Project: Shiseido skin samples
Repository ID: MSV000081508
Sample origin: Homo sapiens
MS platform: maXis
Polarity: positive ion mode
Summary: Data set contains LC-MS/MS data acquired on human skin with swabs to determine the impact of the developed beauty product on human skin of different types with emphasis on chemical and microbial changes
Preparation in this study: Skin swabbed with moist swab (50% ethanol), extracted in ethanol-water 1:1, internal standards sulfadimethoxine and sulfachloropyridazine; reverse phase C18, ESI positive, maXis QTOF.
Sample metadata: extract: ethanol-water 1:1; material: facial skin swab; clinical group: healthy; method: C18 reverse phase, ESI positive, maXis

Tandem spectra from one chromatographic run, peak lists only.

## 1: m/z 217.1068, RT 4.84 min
> 95.881;2
> 161.030;5
> 174.092;2
> 179.994;5
> 192.984;6
> 198.002;4
> 198.957;6
> 199.068;5
> 204.109;4
> 209.035;5
> 213.080;8
> 217.106;100

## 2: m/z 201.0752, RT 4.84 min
> 141.062;10
> 148.980;14
> 158.970;8
> 164.968;11
> 172.968;11
> 173.027;9
> 182.986;10
> 184.978;11
> 201.075;100

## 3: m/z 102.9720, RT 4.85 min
> 79.021;28
> 81.018;25
> 84.959;100
> 90.526;20

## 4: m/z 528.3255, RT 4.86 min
> 103.076;8
> 117.090;5
> 133.083;2
> 147.112;2
> 177.109;3
> 180.106;2
> 187.124;2
> 208.048;2
> 244.125;2
> 252.086;2
> 281.926;2
> 284.898;3
> 285.170;3
> 315.182;2
> 332.159;2
> 354.823;2
> 377.754;2
> 385.224;2
> 387.233;4
> 404.228;2
> 404.490;2
> 441.115;2
> 446.921;2
> 458.945;2
> 498.484;2
> 507.498;6
> 523.943;2
> 525.314;7
> 525.824;14
> 528.319;100

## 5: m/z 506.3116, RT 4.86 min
> 103.077;15
> 117.091;11
> 133.085;4
> 147.099;8
> 177.097;3
> 177.118;5
> 197.111;3
> 199.098;3
> 205.141;5
> 221.138;3
> 230.174;3
> 247.092;4
> 253.965;3
> 287.090;3
> 309.940;3
> 319.939;3
> 333.939;4
> 363.165;3
> 389.866;3
> 455.943;4
> 466.146;3
> 485.801;3
> 503.284;5
> 503.791;4
> 503.829;4
> 504.318;4
> 506.307;100

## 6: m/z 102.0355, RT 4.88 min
> 79.019;20
> 84.962;27
> 88.023;100
> 89.025;10
> 97.030;56

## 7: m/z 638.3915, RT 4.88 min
> 103.076;7
> 117.091;3
> 118.094;2
> 133.090;1
> 147.102;10
> 161.118;4
> 177.114;4
> 178.113;1
> 195.112;1
> 202.118;1
> 222.169;1
> 223.159;2
> 231.146;1
> 239.151;1
> 261.113;1
> 265.164;2
> 368.885;1
> 389.388;2
> 391.771;1
> 414.170;1
> 418.835;1
> 428.841;1
> 429.808;1
> 449.749;1
> 494.814;1
> 497.721;1
> 506.833;2
> 507.305;1
> 593.358;1
> 594.061;1
> 635.379;8
> 635.779;2
> 635.888;7
> 636.396;7
> 638.385;100

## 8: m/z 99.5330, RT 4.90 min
> 79.019;39
> 87.988;21
> 88.024;100
> 91.029;12
> 97.030;55

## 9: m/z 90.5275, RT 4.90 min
> 88.023;100
> 90.526;29

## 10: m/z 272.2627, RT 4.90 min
> 104.077;6
> 160.920;8
> 175.911;7
> 183.183;8
> 203.931;10
> 206.889;8
> 216.910;7
> 222.931;10
> 224.234;24
> 225.239;5
> 229.050;8
> 232.921;5
> 233.076;6
> 234.953;10
> 235.949;4
> 237.240;5
> 248.101;7
> 252.962;20
> 253.911;5
> 254.247;100
> 254.904;5
> 255.247;10
> 256.123;6
> 262.920;9

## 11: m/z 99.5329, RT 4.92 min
> 79.017;6
> 88.024;26
> 90.021;13
> 90.949;5
> 96.009;16
> 97.029;100

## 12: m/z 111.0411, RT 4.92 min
> 88.220;5
> 90.527;100
> 108.537;25

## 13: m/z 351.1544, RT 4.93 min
> 130.060;24
> 143.089;13
> 148.130;24
> 171.125;18
> 191.074;19
> 209.117;17
> 238.049;20
> 241.153;16
> 241.905;13
> 247.109;17
> 256.007;15
> 268.857;19
> 269.155;13
> 269.176;13
> 284.122;19
> 285.176;14
> 291.090;17
> 294.902;14
> 299.165;30
> 305.199;12
> 306.207;19
> 306.825;19
> 309.148;22
> 309.904;14
> 310.898;13
> 311.889;20
> 314.837;16
> 315.134;51
> 322.045;20
> 332.894;14
> 333.139;44
> 335.166;11
> 335.206;13
> 339.043;18
> 349.193;69
> 351.153;100

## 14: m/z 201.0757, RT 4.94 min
> 111.034;21
> 165.927;14
> 173.164;5
> 176.974;16
> 177.981;22
> 182.983;21
> 183.173;22
> 201.073;100

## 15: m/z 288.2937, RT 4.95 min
> 91.090;6
> 106.087;45
> 145.123;29
> 179.068;49
> 193.040;32
> 211.148;28
> 230.249;100
> 231.252;38
> 241.234;18
> 246.899;16
> 258.915;48
> 258.948;21
> 260.088;31
> 260.128;33
> 264.909;16
> 269.924;29
> 270.213;43
> 270.272;62
> 273.821;12
> 280.934;6
> 285.142;34

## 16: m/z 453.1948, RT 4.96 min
> 133.087;26
> 169.094;19
> 182.041;28
> 184.939;34
> 213.141;24
> 226.219;20
> 227.120;40
> 230.246;26
> 231.940;28
> 235.089;24
> 240.160;23
> 260.195;27
> 268.157;21
> 277.169;22
> 285.922;20
> 306.341;23
> 324.230;21
> 340.837;26
> 352.034;23
> 356.200;23
> 359.863;19
> 368.866;24
> 375.875;35
> 377.042;23
> 386.272;19
> 399.815;25
> 408.419;26
> 418.323;26
> 421.092;22
> 421.898;32
> 425.488;40
> 433.309;18
> 435.181;21
> 435.517;20
> 451.232;30
> 453.189;100

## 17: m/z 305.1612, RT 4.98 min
> 189.203;3
> 207.144;2
> 217.099;3
> 227.047;5
> 233.904;6
> 244.910;6
> 251.237;5
> 258.008;5
> 263.077;3
> 268.082;4
> 268.263;9
> 278.941;2
> 280.072;4
> 284.899;1
> 287.269;2
> 303.183;10
> 305.159;100

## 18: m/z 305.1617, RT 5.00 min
> 157.088;23
> 165.005;32
> 169.086;30
> 171.128;34
> 211.147;20
> 219.142;15
> 223.121;27
> 227.183;41
> 230.873;24
> 233.837;34
> 244.263;8
> 256.267;100
> 266.155;51
> 269.264;21
> 285.954;18
> 286.267;34
> 287.295;27
> 289.105;25
> 296.884;18
> 303.105;27
> 303.152;32
> 303.352;16

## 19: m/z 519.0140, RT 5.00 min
> 95.011;18
> 96.015;28
> 103.080;17
> 191.128;23
> 230.244;18
> 254.877;18
> 260.164;19
> 276.054;19
> 277.127;26
> 309.174;22
> 316.771;32
> 330.967;33
> 335.951;29
> 344.104;26
> 348.663;21
> 351.275;32
> 367.785;22
> 376.813;18
> 395.481;21
> 410.812;25
> 442.489;23
> 444.295;21
> 449.117;27
> 449.443;26
> 469.819;24
> 490.159;27
> 498.505;32
> 499.001;20
> 499.082;19
> 500.809;21
> 507.443;19
> 507.494;100
> 511.492;29
> 516.272;20
> 517.305;23
> 519.013;26

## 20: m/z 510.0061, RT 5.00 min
> 85.067;34
> 89.059;34
> 89.081;26
> 103.074;82
> 133.094;30
> 226.903;47
> 243.124;33
> 246.149;48
> 261.043;36
> 263.883;34
> 298.130;27
> 302.108;34
> 326.117;40
> 402.953;29
> 403.173;33
> 404.480;25
> 412.837;37
> 442.989;33
> 443.982;28
> 451.455;29
> 451.944;29
> 452.782;44
> 465.787;27
> 466.468;29
> 471.372;31
> 472.153;36
> 476.467;31
> 480.472;36
> 494.215;28
> 498.485;78
> 498.590;36
> 500.113;34
> 503.039;42
> 507.499;100
> 507.989;38
> 508.018;39

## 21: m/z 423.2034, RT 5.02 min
> 99.044;2
> 180.106;2
> 203.072;3
> 221.070;2
> 227.022;2
> 240.188;2
> 240.984;1
> 245.072;1
> 246.110;3
> 247.051;2
> 251.125;2
> 260.908;2
> 262.049;2
> 305.121;1
> 308.904;2
> 312.882;2
> 314.845;1
> 320.914;3
> 338.165;2
> 338.886;2
> 340.887;2
> 344.911;2
> 347.196;2
> 350.860;1
> 352.068;2
> 359.863;2
> 368.891;2
> 370.334;2
> 373.132;2
> 400.867;3
> 402.195;2
> 404.238;2
> 413.686;2
> 421.245;8
> 421.284;2
> 423.199;100

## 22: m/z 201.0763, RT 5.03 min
> 140.957;7
> 150.977;6
> 184.968;7
> 195.112;4
> 201.073;100

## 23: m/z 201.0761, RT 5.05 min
> 140.031;100
> 148.972;34
> 156.988;85
> 172.967;100
> 177.118;30
> 177.964;65
> 183.980;83
> 184.976;75
> 194.990;81

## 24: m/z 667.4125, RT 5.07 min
> 117.093;4
> 127.081;3
> 133.084;6
> 147.101;3
> 167.073;2
> 195.116;3
> 260.162;2
> 309.199;3
> 311.210;3
> 328.652;2
> 349.201;2
> 360.375;3
> 363.243;2
> 373.228;2
> 380.848;2
> 402.256;2
> 429.528;2
> 458.095;2
> 460.786;2
> 479.275;2
> 488.316;2
> 502.789;2
> 518.480;2
> 526.059;3
> 526.311;2
> 548.776;2
> 581.795;2
> 610.493;2
> 624.235;2
> 637.596;3
> 654.148;2
> 664.409;6
> 664.923;6
> 665.398;3
> 665.437;4
> 667.408;100

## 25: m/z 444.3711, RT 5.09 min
> 93.072;5
> 104.083;5
> 115.008;5
> 117.094;7
> 133.084;7
> 165.109;4
> 205.145;4
> 221.067;4
> 226.895;4
> 235.909;4
> 239.134;5
> 251.149;4
> 262.923;8
> 265.100;6
> 292.902;4
> 307.258;17
> 308.266;6
> 313.174;4
> 314.878;5
> 324.808;5
> 326.278;5
> 365.701;4
> 368.887;4
> 370.175;5
> 374.820;5
> 379.874;7
> 382.848;6
> 384.872;4
> 393.261;5
> 404.059;4
> 406.945;4
> 410.828;4
> 415.184;6
> 425.480;4
> 444.367;100

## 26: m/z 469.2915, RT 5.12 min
> 103.081;6
> 117.092;14
> 133.085;7
> 145.110;7
> 181.110;6
> 207.095;7
> 221.068;7
> 240.936;6
> 241.076;7
> 241.148;9
> 251.097;6
> 283.889;6
> 317.854;7
> 323.387;6
> 337.062;7
> 338.206;7
> 339.050;5
> 341.167;7
> 343.165;9
> 343.200;7
> 376.828;5
> 385.383;7
> 389.244;8
> 427.845;6
> 428.979;6
> 431.834;6
> 431.870;7
> 442.354;7
> 446.887;6
> 448.863;5
> 450.302;8
> 451.287;5
> 457.055;6
> 466.273;17
> 467.316;9
> 469.288;100

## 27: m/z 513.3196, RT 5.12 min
> 103.077;25
> 117.088;7
> 141.094;7
> 143.111;6
> 197.111;6
> 200.095;9
> 250.050;6
> 254.871;6
> 263.075;7
> 263.924;7
> 276.869;7
> 346.826;8
> 347.165;6
> 351.386;8
> 361.820;5
> 363.194;5
> 367.252;6
> 389.837;12
> 394.484;7
> 400.309;7
> 417.828;8
> 444.827;6
> 449.257;6
> 475.306;6
> 478.303;8
> 487.315;7
> 488.271;7
> 497.271;6
> 507.289;8
> 507.501;8
> 508.283;10
> 508.331;6
> 510.805;10
> 511.308;16
> 511.346;15
> 513.317;100

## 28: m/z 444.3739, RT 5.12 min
> 91.055;12
> 93.088;13
> 103.079;15
> 117.092;43
> 161.119;23
> 167.113;13
> 187.111;14
> 189.105;18
> 232.934;14
> 235.083;14
> 260.993;13
> 267.173;15
> 277.202;14
> 281.924;13
> 287.195;13
> 291.152;17
> 293.866;18
> 294.192;12
> 298.117;12
> 299.194;12
> 307.271;26
> 311.158;13
> 311.209;12
> 325.267;12
> 362.199;16
> 366.865;18
> 368.398;12
> 368.888;12
> 397.182;14
> 398.839;14
> 414.003;11
> 426.837;15
> 426.923;12
> 436.486;20
> 437.493;15
> 444.372;100

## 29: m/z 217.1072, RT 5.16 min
> 109.102;6
> 110.972;10
> 123.117;5
> 128.978;2
> 130.050;3
> 132.989;3
> 143.998;10
> 147.000;6
> 157.038;4
> 162.014;4
> 171.992;5
> 183.173;7
> 184.008;6
> 190.000;11
> 195.938;2
> 205.105;5
> 208.012;23
> 217.105;100

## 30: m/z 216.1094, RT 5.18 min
> 81.994;7
> 84.984;8
> 95.087;46
> 109.107;9
> 110.977;13
> 125.987;11
> 128.983;11
> 143.974;10
> 143.997;27
> 162.006;29
> 165.009;7
> 165.169;17
> 171.994;25
> 174.080;12
> 178.003;13
> 180.018;18
> 185.185;10
> 190.000;12
> 192.994;9
> 196.022;10
> 196.095;16
> 197.992;6
> 198.105;12
> 198.965;9
> 203.099;16
> 203.950;11
> 204.831;5
> 205.102;21
> 205.179;5
> 206.174;6
> 208.013;100
> 209.019;8
> 209.967;6

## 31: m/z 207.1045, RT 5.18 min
> 85.105;6
> 95.090;23
> 109.136;14
> 110.982;20
> 115.115;23
> 116.985;12
> 125.989;22
> 128.989;40
> 134.937;15
> 143.999;29
> 146.995;14
> 149.009;19
> 152.953;25
> 162.006;20
> 164.023;23
> 166.004;21
> 171.991;53
> 172.046;17
> 180.023;27
> 181.019;18
> 183.175;100
> 186.144;10
> 186.986;7
> 188.942;10
> 190.004;48
> 196.094;28
> 196.142;12
> 196.206;23
> 198.998;6
> 205.098;11

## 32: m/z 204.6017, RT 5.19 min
> 109.100;33
> 110.976;38
> 123.116;43
> 125.986;21
> 126.130;20
> 129.003;21
> 140.980;19
> 143.995;26
> 146.018;44
> 146.994;25
> 165.163;26
> 166.169;10
> 177.026;34
> 178.083;42
> 180.017;43
> 183.175;100
> 183.846;11
> 187.012;30
> 188.962;29
> 190.007;56
> 190.984;49
> 194.110;44
> 194.946;21
> 195.805;9
> 197.173;40
> 200.197;28

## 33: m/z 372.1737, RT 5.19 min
> 95.086;5
> 109.994;5
> 128.000;6
> 146.012;5
> 239.133;15
> 240.132;4
> 254.239;6
> 257.142;14
> 268.263;100
> 269.262;14
> 270.270;5
> 273.176;4
> 274.169;5
> 275.153;50
> 276.156;7
> 284.913;4
> 293.161;29
> 310.164;14
> 328.180;57
> 329.178;20
> 330.212;17
> 346.191;19
> 347.199;5
> 354.157;6
> 363.665;7

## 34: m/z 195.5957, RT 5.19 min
> 95.085;41
> 99.077;5
> 143.989;11
> 144.019;8
> 148.975;16
> 158.969;29
> 162.009;36
> 165.009;25
> 167.072;47
> 172.964;15
> 176.979;100
> 178.982;8
> 179.028;6
> 182.033;11
> 182.191;16
> 183.175;34
> 186.039;17
> 190.000;25

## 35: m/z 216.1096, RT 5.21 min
> 95.088;16
> 124.006;17
> 125.985;13
> 128.984;12
> 129.987;18
> 143.998;21
> 146.023;7
> 146.993;14
> 157.084;12
> 157.112;19
> 159.017;14
> 162.002;17
> 162.021;10
> 165.009;19
> 165.056;12
> 169.004;16
> 171.996;14
> 180.025;18
> 180.959;11
> 183.173;26
> 190.002;37
> 197.020;13
> 198.033;18
> 203.104;20
> 207.033;15
> 208.014;100
> 212.109;21

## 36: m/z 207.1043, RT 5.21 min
> 97.990;38
> 109.100;74
> 114.003;10
> 120.957;30
> 131.099;35
> 143.997;47
> 146.993;61
> 170.027;49
> 171.995;78
> 183.175;72
> 184.203;10
> 184.972;43
> 188.976;100
> 190.003;66
> 194.142;53
> 195.116;36
> 205.107;19

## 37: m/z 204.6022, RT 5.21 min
> 93.082;42
> 95.086;68
> 140.004;100
> 142.019;38
> 142.041;41
> 158.017;41
> 159.013;35
> 160.052;11
> 161.139;39
> 162.004;20
> 162.092;39
> 165.058;31
> 167.995;34
> 171.991;21
> 176.025;58
> 178.043;50
> 183.064;24
> 183.174;46
> 184.968;31
> 186.004;55
> 188.022;35
> 192.901;19
> 194.906;27
> 195.934;8
> 196.225;15

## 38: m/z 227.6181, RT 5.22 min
> 95.090;41
> 97.991;42
> 110.976;31
> 139.998;31
> 143.997;42
> 158.011;93
> 162.008;25
> 176.023;40
> 178.039;44
> 182.936;37
> 183.172;100
> 189.999;40
> 193.947;47
> 194.039;30
> 194.103;54
> 203.102;66
> 204.021;30
> 206.139;58
> 209.118;5
> 212.079;40
> 214.756;11
> 214.784;6
> 214.960;20
> 216.143;55
> 222.033;39
> 223.032;42
> 223.151;51
> 226.020;21
> 226.046;51

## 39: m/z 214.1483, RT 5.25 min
> 97.112;14
> 124.032;29
> 142.015;24
> 159.994;18
> 160.024;18
> 167.023;11
> 170.967;9
> 175.938;20
> 176.092;15
> 185.206;20
> 195.108;15
> 202.128;19
> 202.811;5
> 205.043;13
> 205.137;28
> 205.212;20
> 214.146;100

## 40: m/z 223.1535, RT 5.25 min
> 131.004;30
> 136.948;21
> 160.038;4
> 164.942;10
> 165.112;22
> 177.008;36
> 184.110;40
> 193.949;27
> 196.946;30
> 203.039;18
> 204.012;30
> 205.140;70
> 214.146;100
> 214.971;6
> 223.155;33
